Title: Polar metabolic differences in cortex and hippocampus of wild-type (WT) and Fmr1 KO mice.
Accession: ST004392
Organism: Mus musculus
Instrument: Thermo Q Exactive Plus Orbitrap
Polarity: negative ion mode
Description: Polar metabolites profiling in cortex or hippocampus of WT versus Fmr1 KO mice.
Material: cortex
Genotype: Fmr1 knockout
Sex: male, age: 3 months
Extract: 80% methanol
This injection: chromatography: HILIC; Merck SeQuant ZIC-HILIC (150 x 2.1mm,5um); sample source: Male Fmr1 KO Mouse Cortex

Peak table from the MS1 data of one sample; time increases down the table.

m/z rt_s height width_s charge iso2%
89.026 399 6.9e4 14 - -
279.099 399 5.3e4 24 1 -
434.118 399 3.8e4 13 - -
126.091 399 3.3e4 40 - -
225.099 399 3.3e4 19 - -
111.019 401 2.7e5 6 - -
146.045 401 2.0e5 6 - -
254.015 401 2.0e5 47 1 -
203.082 401 1.9e5 6 - -
148.043 401 8.6e4 6 - -
89.026 401 5.2e4 4 - -
420.145 402 3.7e4 28 - -
147.029 404 2.5e5 9 - -
108.019 404 2.1e5 9 - -
152.995 404 1.2e5 12 - -
456.101 404 1.0e5 16 - -
151.030 404 6.6e4 17 - -
78.966 404 5.5e4 123 - -
478.083 404 3.9e4 13 1 -
290.088 404 3.5e4 22 - -
142.998 405 3.6e5 23 - -
85.028 405 2.3e5 33 - -
87.007 405 1.8e5 16 - -
192.022 405 8.1e4 40 - -
336.899 405 4.8e4 40 - -
493.173 405 3.6e4 17 - -
320.040 406 4.2e4 16 1 -
609.141 406 3.5e4 14 - -
293.997 406 3.2e4 26 - -
344.059 407 4.9e4 18 - -
165.076 408 2.4e5 19 - -
372.971 408 7.7e4 32 1 -
196.074 408 5.7e4 42 - -
117.055 408 3.5e4 36 - -
304.067 409 2.6e5 15 - -
565.177 409 1.8e5 16 1 5
150.041 409 1.3e5 20 - -
189.076 409 8.1e4 32 - -
587.159 410 8.7e4 16 - -
464.036 410 3.8e4 22 1 -
99.007 411 2.1e5 29 - -
117.018 411 2.1e5 94 - -
294.994 411 1.1e5 30 - -
347.026 411 6.6e4 33 - -
133.015 411 3.6e4 20 - -
413.179 411 3.3e4 29 - -
154.946 412 2.8e5 59 - -
259.130 412 9.2e4 28 - -
187.108 412 8.6e4 17 - -
283.081 412 7.0e4 20 - -
170.081 412 3.8e4 32 - -
194.905 412 3.7e4 23 - -
236.005 414 6.3e4 39 - -
433.194 414 4.9e4 30 - -
507.123 414 4.1e4 9 - -
174.954 414 4.0e4 49 - -
746.251 414 3.9e4 9 - -
216.087 415 2.0e5 22 - -
168.077 415 1.6e5 16 - -
232.924 415 9.6e4 20 - -
173.957 415 5.8e4 50 - -
107.049 415 5.3e4 154 - -
204.087 415 4.8e4 19 - -
443.190 415 4.9e4 14 1 -
107.035 417 2.4e5 7 - -
105.018 417 2.0e5 9 - -
132.056 417 1.5e5 12 - -
109.039 417 1.3e5 23 - -
145.051 417 1.2e5 6 - -
485.141 417 1.1e5 13 1 -
83.024 417 9.9e4 9 - -
130.040 417 7.7e4 7 - -
121.051 417 7.5e4 6 - -
91.029 417 7.3e4 9 - -
148.051 417 6.9e4 7 - -
134.035 417 5.8e4 7 - -
118.040 417 5.6e4 7 - -
105.045 417 5.4e4 7 - -
157.051 417 4.7e4 9 - -
186.078 417 4.2e4 9 - -
82.040 417 4.1e4 20 - -
150.066 417 4.1e4 10 - -
367.118 417 4.1e4 29 - -
92.024 417 4.1e4 12 - -
95.024 417 3.4e4 6 - -
118.050 417 3.3e4 34 - -
202.048 418 3.8e5 17 1 -
383.123 418 3.5e5 10 - -
391.155 418 1.1e5 15 1 -
163.039 418 9.8e4 19 - -
242.041 418 7.3e4 18 1 -
405.105 418 7.0e4 13 1 -
120.056 418 6.6e4 20 - -
218.022 418 6.1e4 16 - -
254.698 418 3.5e4 14 - -
220.082 418 3.4e4 6 - -
136.050 418 3.2e4 7 - -
278.088 418 7.9e4 20 - -
228.099 418 4.6e4 22 - -
147.029 419 3.4e5 26 - -
